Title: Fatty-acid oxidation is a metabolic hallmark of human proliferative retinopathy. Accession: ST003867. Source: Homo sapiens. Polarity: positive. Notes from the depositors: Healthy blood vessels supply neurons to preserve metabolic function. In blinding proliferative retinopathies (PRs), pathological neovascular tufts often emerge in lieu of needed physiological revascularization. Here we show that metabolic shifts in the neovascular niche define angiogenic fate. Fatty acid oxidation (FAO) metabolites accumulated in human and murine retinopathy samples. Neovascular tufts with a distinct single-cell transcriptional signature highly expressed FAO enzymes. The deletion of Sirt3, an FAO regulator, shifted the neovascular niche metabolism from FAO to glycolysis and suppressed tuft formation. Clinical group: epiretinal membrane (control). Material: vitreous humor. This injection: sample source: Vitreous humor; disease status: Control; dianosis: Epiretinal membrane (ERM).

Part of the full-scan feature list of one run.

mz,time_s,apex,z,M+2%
247.227,118,3.1e5,-,-
131.086,118,2.7e5,-,-
252.144,118,2.3e5,-,-
234.134,118,2.1e5,-,-
94.065,118,1.9e5,-,-
508.312,118,1.7e5,-,-
245.102,118,1.4e5,-,-
229.180,118,1.3e5,-,-
192.102,118,1.2e5,-,-
165.164,118,1.1e5,-,-
267.207,118,1.0e5,-,-
302.160,118,9.8e4,-,-
358.222,118,8.8e4,-,-
217.107,119,9.4e5,-,-
218.118,119,7.6e5,-,-
431.384,119,4.3e5,-,-
408.309,119,3.5e5,-,-
315.180,119,3.2e5,-,-
381.217,119,2.2e5,-,-
310.311,119,2.0e5,-,-
353.230,119,1.6e5,-,-
312.326,119,1.6e5,-,-
200.201,119,1.4e5,-,-
162.128,119,1.3e5,-,-
219.195,119,1.2e5,-,-
201.164,119,1.2e5,-,-
401.337,119,3.8e5,1,-
332.207,119,2.7e5,-,-
359.207,119,2.3e5,-,-
331.248,119,1.9e5,-,-
289.165,119,1.8e5,-,-
250.178,119,1.4e5,-,-
296.230,119,1.2e5,-,-
315.217,119,9.1e4,-,-
336.202,120,8.6e5,1,-
279.019,120,8.4e5,-,-
329.157,120,5.1e5,-,-
284.295,120,3.7e5,-,-
352.233,120,2.2e5,-,-
282.279,120,1.7e5,-,-
404.301,120,1.3e5,-,-
212.136,120,1.3e5,-,-
72.081,120,6.2e4,-,-
399.322,120,9.5e5,1,-
327.264,120,3.7e5,-,-
273.089,120,1.1e5,-,-
409.257,120,9.4e4,-,-
194.126,120,7.7e4,-,-
101.096,121,4.2e5,-,-
292.176,121,3.1e5,-,-
212.201,121,2.7e5,-,-
364.233,121,2.7e5,-,-
341.158,121,2.2e5,-,-
455.172,121,1.8e5,-,-
295.014,121,1.5e5,-,-
390.313,121,1.1e5,-,-
453.210,121,1.0e5,-,-
299.074,121,9.6e4,-,-
97.101,121,9.6e5,-,-
80.049,121,8.5e5,-,-
118.086,121,6.1e5,-,-
229.120,121,3.9e5,-,-
82.065,121,3.0e5,-,-
208.191,121,3.0e5,-,-
353.157,121,2.1e5,-,-
287.110,121,2.1e5,-,-
395.363,121,1.8e5,-,-
376.319,121,1.8e5,-,-
288.181,121,1.7e5,-,-
360.202,121,9.6e4,-,-
306.191,121,8.0e4,-,-
288.144,121,7.1e4,-,-
352.321,122,8.3e5,1,-
149.060,122,6.4e5,-,-
448.233,122,6.0e5,1,-
348.202,122,5.6e5,-,-
256.264,122,4.0e5,-,-
331.175,122,2.7e5,-,-
319.285,122,2.5e5,-,-
399.199,122,2.0e5,-,-
236.222,122,1.7e5,-,-
171.138,122,1.6e5,-,-
453.188,122,1.2e5,-,-
170.118,122,7.8e5,-,-
271.154,122,2.9e5,-,-
138.091,122,1.2e5,-,-
255.123,123,6.7e5,-,-
287.149,123,6.3e5,-,-
297.134,123,3.9e5,-,-
306.155,123,3.9e5,-,-
237.112,123,3.1e5,-,-
313.165,123,2.5e5,-,-
325.201,123,2.1e5,-,-
188.128,123,1.9e5,-,-
147.080,123,1.7e5,-,-
406.244,123,1.7e5,-,-
271.118,123,1.7e5,-,-
371.207,123,1.2e5,-,-
205.159,123,1.2e5,-,-
193.122,123,9.6e5,-,-
